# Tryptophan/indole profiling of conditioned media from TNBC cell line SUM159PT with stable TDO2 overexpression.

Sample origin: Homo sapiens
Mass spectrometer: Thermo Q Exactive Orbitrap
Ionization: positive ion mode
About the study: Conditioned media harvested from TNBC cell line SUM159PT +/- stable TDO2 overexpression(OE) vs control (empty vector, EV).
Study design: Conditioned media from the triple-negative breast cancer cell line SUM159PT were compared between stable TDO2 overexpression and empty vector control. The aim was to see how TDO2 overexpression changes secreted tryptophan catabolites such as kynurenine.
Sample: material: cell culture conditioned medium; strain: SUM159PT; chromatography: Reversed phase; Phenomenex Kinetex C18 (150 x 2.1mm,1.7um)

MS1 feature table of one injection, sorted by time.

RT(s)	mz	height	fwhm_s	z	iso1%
179	814.509	3.9e3	11	1	43
179	84.508	3.7e3	3	-	-
179	105.039	3.5e3	11	-	-
179	87.398	3.3e3	8	-	-
179	81.617	3.1e3	3	-	-
179	850.554	2.9e3	7	-	-
179	550.628	2.3e3	5	-	-
179	140.011	2.2e3	4	-	-
179	730.537	2.2e3	17	-	-
180	104.107	3.1e4	3	-	-
181	140.082	4.0e3	4	-	-
181	69.045	2.9e4	21	-	-
183	84.508	2.4e3	4	-	-
184	842.528	2.1e3	4	-	-
185	74.096	6.2e4	2	-	-
185	122.096	4.2e3	12	-	-
186	112.018	4.8e3	8	-	-
186	105.042	4.0e5	9	-	-
186	80.948	1.5e5	8	-	-
186	82.945	4.4e4	10	-	-
186	102.068	2.9e3	17	-	-
187	101.071	3.2e5	10	1	5
187	89.068	8.3e4	9	-	-
187	90.977	8.1e4	9	1	2
187	84.064	4.7e4	2	-	-
187	69.045	3.6e4	9	-	-
187	100.112	8.7e3	15	-	-
187	122.924	5.3e3	8	-	-
187	106.039	3.7e3	7	-	-
187	226.216	3.6e3	43	-	-
187	94.065	2.8e3	6	-	-
187	299.110	2.3e3	8	-	-
187	106.001	2.2e3	17	-	-
188	124.087	1.1e5	21	-	-
188	74.096	1.0e5	4	-	-
188	121.974	5.5e4	9	1	2
188	102.128	5.4e4	22	-	-
188	100.076	1.7e4	63	-	-
188	113.071	1.4e4	19	-	-
188	366.373	1.1e4	4	1	22
188	84.057	9.7e3	8	-	-
188	114.091	6.3e3	30	-	-
188	179.933	5.9e3	7	-	-
188	128.107	4.3e3	6	-	-
188	268.263	4.1e3	7	-	-
188	163.001	3.9e3	5	-	-
188	116.070	3.6e3	5	-	-
188	115.087	2.7e3	12	-	-
188	200.859	2.6e3	9	-	-
188	189.962	2.5e3	8	-	-
188	236.162	2.4e3	22	-	-
189	81.045	8.1e4	2	-	-
189	84.064	6.0e4	8	-	-
189	140.082	2.6e4	3	-	-
189	99.055	2.5e4	4	-	-
189	95.060	1.3e4	3	-	-
189	71.060	9.8e3	3	-	-
189	179.093	9.7e3	3	-	-
189	80.049	8.1e3	14	-	-
189	98.071	5.3e3	3	-	-
189	112.087	4.5e3	4	-	-
189	116.107	4.4e3	10	-	-
189	87.092	3.6e3	5	-	-
189	110.071	3.2e3	3	-	-
189	111.092	3.0e3	9	-	-
189	117.066	2.2e3	5	-	-
189	101.074	2.2e3	13	-	-
189	219.941	2.2e3	5	-	-
189	214.180	4.2e3	15	-	-
190	74.096	8.5e4	5	-	-
190	90.977	7.8e4	3	-	-
190	89.068	7.2e4	3	-	-
190	136.022	1.9e4	56	-	-
190	103.955	7.8e3	24	-	-
190	304.300	6.6e3	18	-	-
190	281.165	6.4e3	35	-	-
190	105.046	3.3e3	9	-	-
190	190.957	2.8e3	17	-	-
190	84.508	2.3e3	8	-	-
190	172.152	2.2e3	12	-	-
190	252.195	2.2e3	52	-	-
190	87.398	2.1e3	8	-	-
190	81.617	2.1e3	3	-	-
190	104.107	3.0e4	4	-	-
190	239.118	1.7e4	54	-	-
190	213.147	7.2e3	53	-	-
190	254.248	3.8e3	29	-	-
190	105.039	2.6e3	7	-	-
190	184.170	2.0e3	27	-	-
191	225.196	2.7e3	14	-	-
191	121.040	2.6e3	23	-	-
191	755.539	2.1e3	18	-	-
191	212.164	3.4e3	4	-	-
191	798.540	2.2e3	11	-	-
192	730.537	2.2e3	4	-	-
192	84.508	2.1e3	5	-	-
193	89.068	6.1e4	4	-	-
193	195.123	2.1e3	6	-	-
194	207.017	2.1e3	12	-	-
195	104.107	1.4e4	2	-	-
195	334.202	2.3e3	6	-	-
195	352.153	4.4e3	15	-	-
195	429.318	2.1e3	17	-	-
196	284.295	3.8e3	3	-	-
197	140.082	1.6e4	3	-	-
197	179.093	1.5e4	2	-	-
197	149.082	2.0e3	5	-	-
197	90.977	7.3e4	4	-	-
197	332.331	4.5e3	12	-	-
197	227.154	4.2e3	8	-	-
197	105.954	3.9e3	25	-	-
197	355.282	2.5e3	13	-	-
198	310.310	3.5e4	3	1	16
198	84.064	3.4e4	4	-	-
198	643.292	1.4e4	2	-	-
198	666.368	7.7e3	2	-	-
198	621.310	7.0e3	2	-	-
198	638.336	6.4e3	3	-	-
198	242.925	4.9e3	8	-	-
198	122.924	4.4e3	4	-	-
198	399.308	2.7e3	8	-	-
198	274.873	2.7e3	5	-	-
198	258.899	2.4e3	4	-	-
198	274.881	2.2e3	31	-	-
198	791.538	2.2e3	4	-	-
199	311.126	5.8e3	4	-	-
199	233.110	3.3e3	27	-	-
199	867.544	2.7e3	10	-	-
199	443.334	2.6e3	34	-	-
199	90.977	6.6e4	3	-	-
199	261.131	4.2e3	18	-	-
199	125.082	3.9e3	8	-	-
199	868.546	2.7e3	4	-	-
199	254.823	2.7e3	9	-	-
199	359.240	2.3e3	19	-	-
199	84.508	2.3e3	5	-	-
199	93.057	2.0e3	20	-	-
202	83.058	7.6e3	5	-	-
202	70.048	2.1e3	11	-	-
203	104.107	2.9e4	2	-	-
203	212.201	2.5e3	14	-	-
203	757.554	9.8e3	6	-	-
203	336.326	8.2e3	2	-	-
204	89.068	7.5e4	5	-	-
204	181.930	4.7e3	7	-	-
204	200.859	2.8e3	8	-	-
205	105.042	3.8e5	9	-	-
205	80.948	1.8e5	8	-	-
205	74.096	9.5e4	3	-	-
205	69.045	3.2e4	13	-	-
205	104.107	2.1e4	3	-	-
205	196.865	7.1e3	3	-	-
205	132.987	3.5e3	8	-	-
205	880.503	2.2e3	3	-	-
205	117.139	2.2e3	4	-	-
205	140.082	2.4e4	2	-	-
205	179.093	1.1e4	3	-	-
205	239.106	8.5e3	2	-	-
205	166.097	7.5e3	50	-	-
205	149.082	3.8e3	2	-	-
205	744.553	3.6e3	8	-	-
206	685.435	2.9e3	7	-	-
207	110.020	2.2e4	15	-	-
207	284.910	3.8e3	4	-	-
207	99.055	3.2e3	5	-	-
207	274.873	3.0e3	5	-	-
207	299.110	2.0e3	9	-	-
207	89.068	6.2e4	5	-	-
207	100.063	2.2e3	4	-	-
207	187.126	2.1e3	26	-	-
207	429.318	2.0e3	13	-	-
208	74.096	6.8e4	4	-	-
208	105.042	3.0e5	4	-	-
209	83.063	5.9e3	4	-	-
210	112.087	4.1e3	5	-	-
212	74.096	1.1e5	2	-	-
212	89.068	8.0e4	4	-	-
212	239.106	1.1e4	4	-	-
212	250.177	8.2e3	12	-	-
212	125.071	7.0e3	60	-	-
212	122.924	6.4e3	5	-	-
212	156.042	3.1e3	9	-	-
212	261.088	2.8e3	12	-	-
212	209.153	2.3e3	10	-	-
213	74.096	7.2e4	2	-	-
214	104.107	4.5e4	2	-	-
214	733.557	2.5e3	5	-	-
214	858.521	2.3e3	9	-	-
214	880.504	2.1e3	5	-	-
215	758.568	7.0e3	8	-	-
215	391.284	3.9e3	3	-	-
215	413.266	3.7e3	2	-	-
215	769.557	3.5e3	8	1	53
215	84.508	2.1e3	8	-	-
215	757.554	7.1e3	8	-	-
216	74.096	1.1e5	4	-	-
216	82.945	7.5e4	9	-	-
216	69.045	4.0e4	17	-	-
216	104.107	2.6e4	2	-	-
216	84.044	1.0e4	19	-	-
